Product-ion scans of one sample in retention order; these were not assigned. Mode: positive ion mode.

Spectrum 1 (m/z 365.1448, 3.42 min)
86.103|100
204.025|84
127.044|77
135.120|70
345.210|70
348.230|68
138.092|66
202.090|61
339.033|61
250.070|59
130.933|55
357.131|55
122.024|52
146.105|52
259.146|52
286.178|52
129.103|50
144.079|50
242.094|50
117.996|48
178.009|48
346.108|48
298.140|45
212.036|43
269.035|43
277.099|43
138.054|41
230.007|41

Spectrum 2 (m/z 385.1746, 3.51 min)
385.172|100
232.059|48
367.269|26
261.097|22
260.090|17
326.079|15
311.107|15
351.092|13
325.113|12
117.089|11
201.051|11
84.080|11
219.074|11
262.103|10
311.058|10
194.078|10
202.026|9
151.043|9
367.203|9
193.049|9
233.057|9
263.069|8
383.214|8
175.041|7
251.189|7
329.053|7
138.106|7
351.151|7

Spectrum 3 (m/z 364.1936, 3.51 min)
238.109|100
150.055|17
239.112|12
192.068|8
164.074|7
239.082|5
229.137|5
94.063|4
119.093|4
193.067|4

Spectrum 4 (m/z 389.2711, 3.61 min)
371.258|100
353.246|99
387.232|49
354.249|44
335.236|23
371.214|22
211.147|20
86.095|16
199.151|15
271.174|15
183.120|14
109.103|14
157.108|13
225.163|13
363.664|13
129.068|13
171.115|13
135.008|12
252.182|12
329.004|12
363.219|12
143.089|12
150.074|12
373.265|12
255.140|11
86.008|11
149.026|11
155.083|11

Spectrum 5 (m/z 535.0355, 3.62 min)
302.992|100
535.029|65
348.981|57
188.073|29
201.963|24
183.950|23
303.990|21
533.058|20
121.102|12
320.998|11
409.228|11
277.981|10
233.001|10
216.066|10
337.105|10
445.098|9
506.186|9
509.227|9
131.073|9
490.014|9
483.256|8
347.980|8
86.097|8
411.222|8
293.941|7
317.995|7
145.087|7
209.988|7

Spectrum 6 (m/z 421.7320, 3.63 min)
421.735|100
124.076|67
271.147|20
256.176|20
140.084|14
275.141|14
273.121|13
246.893|13
154.100|12
387.247|12
387.183|11
407.457|10
160.134|10
225.129|10
255.066|10
114.101|10
149.016|10
210.123|10
264.052|10
152.990|9
288.140|9
326.127|9
381.098|9
384.214|9
106.087|9
152.154|9
183.103|9
359.687|9

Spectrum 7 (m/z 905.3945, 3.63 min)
905.392|100
767.325|8
337.105|8
763.517|8
579.195|7
754.335|7
301.127|7
705.296|7
903.846|7
738.558|7
856.914|7
429.118|6
644.341|6
793.996|6
359.142|6
539.857|6
640.615|6
867.875|6
513.047|6
584.216|6
624.906|6
683.621|6
888.929|6
289.070|6
505.001|5
594.098|5
706.171|5
854.637|5

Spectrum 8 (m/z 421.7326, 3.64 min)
421.731|100
124.076|56
140.081|29
256.175|13
413.214|13
271.140|12
359.186|10
229.131|10
333.139|10
168.078|9
346.192|9
291.166|9
114.102|8
193.099|8
197.087|8
411.212|8
399.192|8
273.124|7
116.127|7
180.992|7
299.150|7
180.114|7
420.012|7
114.132|7
319.027|7
248.115|6
315.148|6
361.221|6

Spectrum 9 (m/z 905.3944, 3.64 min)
905.393|100
177.048|10
774.606|9
598.230|9
488.273|8
550.431|8
603.123|8
568.230|8
903.379|8
95.085|8
393.220|8
551.617|8
597.220|8
481.666|7
274.103|7
890.354|7
193.088|7
806.787|7
331.271|7
570.177|7
632.185|7
709.881|7
738.271|7
890.399|7
600.408|6
656.959|6
706.782|6
724.505|6

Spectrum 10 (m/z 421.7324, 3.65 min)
421.730|100
124.077|41
140.086|20
125.080|15
150.092|12
114.102|12
273.121|11
346.193|10
229.134|10
316.143|10
399.188|10
308.173|8
348.178|7
220.107|7
347.668|7
221.147|6
83.047|6
79.094|6
89.105|6
200.097|6
185.075|6
344.175|6
365.315|6
329.691|6
350.182|6
376.106|6
405.262|6
126.093|5

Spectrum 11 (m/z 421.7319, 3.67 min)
421.730|100
124.074|70
140.081|23
271.143|20
360.195|19
114.102|18
125.079|10
178.104|9
301.133|8
166.089|8
257.183|8
349.745|8
180.990|7
360.706|7
416.244|7
273.157|7
359.693|7
214.111|7
333.235|7
345.143|7
255.169|7
400.736|7
413.735|7
141.070|6
382.997|6
280.148|6
367.336|6
343.170|6

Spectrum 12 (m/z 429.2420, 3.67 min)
124.076|100
429.242|46
427.187|41
86.098|25
366.197|22
346.197|21
269.187|20
304.129|17
128.121|15
271.144|15
405.701|13
283.102|12
299.142|12
396.169|12
427.742|12
347.193|12
393.464|12
271.193|11
256.177|10
207.070|10
269.133|10
385.323|10
302.105|10
229.125|9
303.123|9
427.697|9
367.205|9
407.250|9

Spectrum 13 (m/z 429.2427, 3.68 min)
429.241|100
124.080|35
270.194|25
427.733|24
427.226|21
154.098|20
303.111|20
128.117|18
271.151|18
166.093|17
346.191|14
148.077|13
122.064|12
304.106|12
273.116|12
330.946|12
219.091|11
129.104|11
246.078|11
388.208|11
137.060|11
165.092|11
86.097|11
149.060|11
289.158|10
302.106|10
139.097|10
275.135|10

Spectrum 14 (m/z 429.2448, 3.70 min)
429.244|100
124.076|81
270.194|34
165.091|22
271.144|18
427.192|18
427.738|17
168.074|15
289.148|15
148.077|13
276.131|13
253.169|13
279.157|13
335.680|12
420.737|11
166.093|10
346.192|10
86.098|10
273.122|10
364.134|10
427.238|10
395.483|10
418.143|10
398.972|10
103.130|9
256.170|9
304.140|9
385.656|9

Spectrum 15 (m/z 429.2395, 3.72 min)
429.241|100
165.092|72
124.076|55
270.199|29
167.078|25
366.199|25
346.195|25
367.176|24
367.209|24
125.079|23
271.141|23
273.129|22
399.171|22
254.083|21
278.086|20
297.155|19
413.193|17
116.041|17
315.178|17
226.084|16
277.225|16
196.055|15
287.127|15
370.830|15
277.081|14
410.210|14
222.878|14
319.136|14

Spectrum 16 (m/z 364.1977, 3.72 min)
299.139|100
257.128|60
317.146|37
229.133|22
300.121|20
258.135|19
242.109|18
238.105|16
345.177|15
271.145|15
309.122|15
240.109|14
201.110|14
230.142|12
318.156|11
358.186|10
364.193|10
243.121|10
131.063|10
325.144|9
343.178|9
216.126|9
125.077|8
210.178|8
263.006|8
204.095|8
220.023|8
244.120|8

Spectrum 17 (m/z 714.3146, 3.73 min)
714.317|100
559.142|15
616.111|14
711.324|13
298.154|12
596.137|12
205.017|12
561.660|12
631.278|12
450.180|11
508.090|11
514.987|11
224.029|11
466.162|11
233.196|11
166.087|10
628.070|10
457.202|10
712.278|10
86.097|10
306.992|10
488.139|10
129.100|9
273.164|9
410.465|9
195.060|9
443.093|9
489.938|9

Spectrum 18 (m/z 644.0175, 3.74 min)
644.010|100
515.203|13
596.304|11
561.196|11
549.400|10
202.083|10
227.119|10
436.070|10
556.192|10
627.269|10
428.081|9
183.117|9
365.000|9
444.152|9
461.155|9
534.264|9
597.799|9
171.119|8
337.989|8
400.119|8
418.157|8
542.983|8
609.290|8
120.083|8
166.088|8
201.136|8
516.253|8
626.365|8

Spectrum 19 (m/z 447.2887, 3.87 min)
447.292|100
445.239|15
296.974|7
333.157|7
111.081|6
413.305|6
96.083|6
130.046|6
271.928|6
439.179|6
231.066|6
256.176|6
348.110|6
445.287|5
127.069|5
387.211|5
210.961|5
338.094|5
345.214|5
251.081|5
297.196|5
327.060|5
354.254|5
412.314|5
215.022|5
388.720|5
93.071|5
328.943|5

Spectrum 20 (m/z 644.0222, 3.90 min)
644.017|100
641.999|15
278.838|12
340.044|11
612.269|11
187.080|11
634.281|11
411.247|10
466.238|10
598.772|10
171.119|10
206.973|9
641.706|9
179.028|9
396.098|9
162.100|8
186.094|8
224.068|8
368.058|8
398.425|8
437.056|8
502.248|8
515.524|8
589.012|8
375.193|7
398.209|7
459.165|7
467.266|7

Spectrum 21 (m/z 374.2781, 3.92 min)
355.264|100
356.265|25
374.281|10
213.164|9
159.117|6
185.133|5
145.101|5
245.152|5
107.087|5

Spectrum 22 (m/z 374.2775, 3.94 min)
355.264|100
356.269|35
374.278|13
213.163|11
159.114|8
119.087|6
247.174|6
357.268|6
133.102|6
173.136|6
245.148|5
161.134|5
313.219|4
131.088|4
199.145|4

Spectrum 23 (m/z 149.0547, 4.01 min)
105.035|100
146.967|35
122.018|19
128.031|19

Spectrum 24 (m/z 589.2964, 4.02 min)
343.167|100
344.171|21
466.233|16
465.222|14
464.225|13
133.087|11
406.212|9
164.076|9
211.125|8
177.114|8
89.060|7
102.068|7
255.113|7
199.123|6
421.189|5
124.082|5
333.184|5
587.272|5
346.192|5
348.198|5
509.202|5
280.151|4
221.144|4
345.176|4

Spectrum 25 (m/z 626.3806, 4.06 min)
623.032|100
624.035|29
541.011|11
622.025|7
413.983|6
245.937|5
476.991|4
243.940|4

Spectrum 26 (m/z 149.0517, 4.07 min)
105.033|100
132.004|13

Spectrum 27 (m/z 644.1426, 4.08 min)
89.061|100
133.085|77
221.140|47
124.084|45
102.068|41
87.045|38
166.093|32
155.099|30
254.144|30
331.202|29
177.100|28
265.164|26
361.005|25
337.104|23
536.578|22
473.705|22
253.103|21
168.108|20
276.160|20
80.054|20
613.229|20
134.092|19
230.136|18
243.159|17
286.688|17
568.554|17
624.220|17
233.156|17

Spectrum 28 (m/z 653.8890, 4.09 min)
337.105|100
177.114|13
338.109|13
221.139|12
102.071|9
133.086|9
89.059|7
124.079|6
289.162|6
283.168|5
139.075|5
339.114|4
362.974|4
168.116|4

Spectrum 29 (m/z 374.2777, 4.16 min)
355.264|100
374.280|21
337.257|20
356.265|17
213.164|15
147.118|14
247.170|13
133.100|12
131.083|12
159.117|10
199.149|8
207.140|8
235.170|8
175.146|7
161.129|7
245.152|7
185.133|6
248.173|6
338.258|6
261.186|6
191.141|6
119.084|6
211.150|5
233.160|5
105.071|5
183.118|5
109.101|5
275.196|5

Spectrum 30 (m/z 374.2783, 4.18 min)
355.260|100
337.254|28
356.266|27
159.117|21
247.171|21
374.281|20
121.101|14
199.147|11
357.270|11
161.132|11
173.131|9
133.101|9
147.114|8
146.110|8
171.116|8
261.188|7
191.141|7
235.166|7
185.146|6
241.194|6
93.068|6
227.185|6
162.089|6
213.175|6
175.151|6
197.015|5
289.215|5
311.233|5

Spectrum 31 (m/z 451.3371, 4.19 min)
451.339|100
154.097|40
391.294|26
155.100|14
95.060|14
449.416|12
415.325|11
433.330|10
124.075|9
397.320|9
171.110|8
408.318|8
343.241|8
414.306|7
432.330|7
361.329|7
399.321|7
432.303|7
355.199|7
177.013|6
273.948|6
111.080|6
134.077|6
261.190|6
397.166|6
418.208|6
408.286|5
130.021|5

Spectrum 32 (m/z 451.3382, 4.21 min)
451.334|100
154.100|36
391.295|28
155.097|11
409.326|8
120.099|7
218.045|7
299.136|7
121.098|7
240.873|7
295.103|7
256.992|6
408.324|6
112.088|6
432.323|6
449.201|6
397.303|5
273.093|5
122.104|5
161.100|5
389.691|5
259.108|5
345.868|5
440.157|5
166.089|5
261.179|5
127.111|5
195.132|5

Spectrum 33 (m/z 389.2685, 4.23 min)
353.249|100
389.266|77
371.260|48
354.252|38
335.230|22
372.258|22
243.141|19
245.154|19
355.258|16
143.087|16
195.133|15
317.225|14
171.118|13
197.137|12
145.100|12
147.120|12
307.248|11
199.148|11
131.085|10
157.100|10
235.145|9
293.188|9
155.087|9
213.165|9
133.109|8
225.170|8
296.001|8
343.260|8

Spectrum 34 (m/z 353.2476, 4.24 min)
353.245|100
335.238|28
199.146|26
145.102|20
271.159|15
155.086|9
153.089|9
196.119|9
297.183|9
105.071|9
168.045|9
291.005|9
311.123|9
121.100|8
212.171|8
144.116|8
147.112|8
313.154|8
351.173|8
171.113|8
119.084|8
129.075|8
250.103|8
261.071|7
307.244|7
221.050|7
169.099|7
283.939|7

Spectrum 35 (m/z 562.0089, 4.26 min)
133.086|100
89.059|85
177.113|59
124.081|57
102.069|41
221.138|30
80.055|30
146.093|29
155.100|27
199.125|18
168.107|16
87.044|14
166.090|13
144.077|12
190.124|11
212.135|9
219.123|9
117.090|8
221.114|8
243.151|8
188.105|7
265.163|7
178.114|7
232.131|7
164.108|7
111.073|7
276.154|6
174.072|5

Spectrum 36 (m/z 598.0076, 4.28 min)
89.060|100
133.087|96
177.112|71
144.077|52
166.091|52
188.104|49
232.132|33
210.120|32
221.137|27
124.081|26
146.094|26
102.068|24
276.155|20
168.107|19
87.046|17
254.144|16
155.099|16
265.147|16
265.167|15
309.179|14
199.094|12
221.117|11
80.054|11
298.167|11
435.218|11
437.233|11
175.094|10
331.196|10

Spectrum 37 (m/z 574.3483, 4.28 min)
89.060|100
133.086|89
177.113|68
124.082|46
102.068|40
155.099|30
80.055|27
168.107|23
221.138|22
146.093|21
199.127|19
87.044|17
166.088|13
144.077|13
175.094|12
188.103|10
212.135|9
164.104|7
232.130|7
265.171|7
243.154|6
117.090|6
131.072|5
237.133|5
257.820|5
309.196|4

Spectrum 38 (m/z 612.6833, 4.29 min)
133.086|100
89.060|95
177.111|79
166.090|52
102.068|47
232.129|47
124.080|44
188.103|43
146.094|39
144.077|38
210.117|35
221.140|26
155.102|21
298.168|19
199.125|18
168.109|18
191.770|18
117.092|17
80.054|17
87.043|16
265.163|16
353.209|15
254.142|15
175.096|15
276.154|14
283.176|14
190.121|13
131.069|13

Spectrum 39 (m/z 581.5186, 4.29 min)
133.085|100
89.060|80
177.111|42
124.081|39
102.068|30
146.092|26
221.137|26
155.100|24
80.055|24
87.044|19
199.126|18
188.103|15
168.107|12
117.090|12
144.076|11
166.089|11
131.068|9
134.089|7
222.143|6
190.121|6
193.112|6
232.129|6
111.075|5
265.168|5
210.116|5
243.152|5
178.118|4
254.139|4

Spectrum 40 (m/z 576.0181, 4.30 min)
133.086|100
89.059|90
177.112|71
124.080|66
155.100|62
102.068|57
221.137|48
146.094|31
80.055|22
199.127|22
144.079|17
134.088|16
166.088|16
168.111|15
131.068|14
210.115|12
178.116|11
159.100|11
87.043|11
88.047|10
188.102|10
232.125|9
309.183|8
223.146|8
204.137|7
265.161|7
222.144|7
337.109|7

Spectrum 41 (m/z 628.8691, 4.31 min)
89.060|100
133.085|88
177.112|86
166.091|70
188.103|54
221.135|36
144.075|32
254.143|31
210.119|30
124.081|30
199.123|29
276.154|26
102.067|21
298.164|17
190.120|17
309.173|15
87.045|15
265.161|14
117.090|14
134.085|14
146.094|13
614.330|13
627.199|12
232.127|12
613.345|12
235.795|11
178.116|11
193.114|11

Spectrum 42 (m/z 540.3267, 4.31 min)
133.085|100
124.080|53
89.059|49
210.119|49
144.077|44
177.113|39
166.088|31
254.145|23
221.142|21
168.105|20
146.094|19
237.130|16
263.134|13
157.083|13
240.109|13
207.053|12
175.097|11
232.125|11
328.178|11
87.044|11
278.887|11
279.825|10
294.854|10
437.238|10
233.068|10
513.775|10
283.166|10
287.169|10

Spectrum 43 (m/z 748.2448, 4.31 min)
89.059|100
177.113|89
133.086|84
144.078|34
102.069|33
243.151|31
146.093|30
124.080|23
221.138|23
232.129|22
746.045|21
742.445|20
87.042|18
117.093|17
744.420|17
133.050|16
627.622|15
265.168|15
126.026|15
298.175|15
335.960|15
738.401|15
263.141|14
254.143|14
166.086|13
188.104|13
256.167|13
309.189|13

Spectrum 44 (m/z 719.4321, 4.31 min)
133.087|100
89.060|85
177.111|52
155.100|24
146.093|23
102.066|21
221.137|21
168.106|16
265.162|16
87.044|16
124.079|16
243.153|16
232.127|15
131.069|14
166.086|13
80.055|12
134.091|10
199.128|10
302.176|9
210.118|9
144.080|8
362.228|8
701.387|8
309.184|7
178.114|7
221.114|7
407.262|7
463.249|7

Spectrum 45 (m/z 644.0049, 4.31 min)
644.007|100
166.090|67
89.059|65
177.113|63
133.086|43
210.119|38
144.077|35
146.097|32
232.127|26
276.157|24
155.097|24
641.689|22
243.156|21
124.082|19
134.087|16
641.034|15
102.066|15
641.357|15
221.145|15
192.098|14
295.873|14
612.974|13
178.108|13
148.050|12
426.426|12
635.681|12
639.362|12
623.666|12

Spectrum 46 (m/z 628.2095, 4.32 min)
133.085|100
89.059|95
177.112|57
146.094|39
102.067|35
221.138|33
199.125|28
124.080|27
87.044|24
155.099|24
168.107|23
80.054|20
144.076|20
166.089|18
265.163|17
188.101|15
117.089|13
243.149|13
210.116|12
190.120|11
164.104|10
175.095|10
232.129|9
254.141|8
178.113|7
309.180|7
131.069|6
276.153|6

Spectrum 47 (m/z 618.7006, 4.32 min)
133.085|100
89.060|84
177.111|57
540.001|50
124.081|37
221.136|33
146.094|31
102.067|30
245.936|29
477.985|23
247.930|21
87.043|19
331.951|19
155.097|19
558.013|19
199.123|18
80.054|17
475.987|17
166.088|16
289.939|16
246.920|16
413.970|16
393.972|16
455.986|15
269.935|13
168.106|12
210.118|12
287.946|12

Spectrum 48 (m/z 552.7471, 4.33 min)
89.059|100
133.084|65
124.080|62
177.111|53
188.101|45
529.216|39
166.088|39
102.067|35
221.137|30
232.133|27
210.116|26
144.077|22
155.099|22
493.192|20
146.095|20
80.053|19
168.108|18
219.117|18
134.089|18
87.043|17
413.233|17
174.071|17
277.092|16
254.143|16
199.128|15
265.153|15
511.205|15
530.217|14

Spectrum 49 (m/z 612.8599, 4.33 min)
133.085|100
89.059|81
177.111|44
221.136|39
124.081|32
155.098|28
199.125|26
102.068|25
146.094|22
87.043|19
131.068|17
80.054|17
265.162|16
168.107|16
232.126|9
222.140|8
166.091|7
117.090|7
243.152|7
188.104|7
190.118|7
144.074|7
175.095|6
164.104|6
254.139|6
303.934|5
285.846|5
481.249|5

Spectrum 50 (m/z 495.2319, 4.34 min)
397.265|100
398.269|41
133.091|23
377.205|13
239.108|12
441.489|12
133.914|11
437.254|11
254.143|11
358.283|11
195.767|10
270.154|10
326.326|10
89.060|10
222.793|10
345.134|10
230.159|9
399.271|9
82.074|8
164.102|8
174.071|8
229.870|8
353.179|8
485.776|8
134.058|8
155.098|8
271.074|8
395.255|8

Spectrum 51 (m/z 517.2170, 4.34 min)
142.937|100
517.217|77
133.085|21
89.062|20
155.100|17
266.996|13
164.103|13
408.217|13
125.058|12
175.106|12
235.810|12
188.096|11
80.052|11
277.124|11
338.102|11
142.886|11
277.102|11
89.047|10
178.019|10
394.212|10
178.995|10
182.060|10
233.775|10
265.165|10
297.220|10
203.119|10
146.091|9
383.172|9

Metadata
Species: Homo sapiens
Instrument: impact
Time: day 6
Extract: ethanol-water (9:1)
Material: feces
Clinical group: healthy
Method: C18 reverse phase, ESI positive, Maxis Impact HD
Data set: Malawi Legume Study
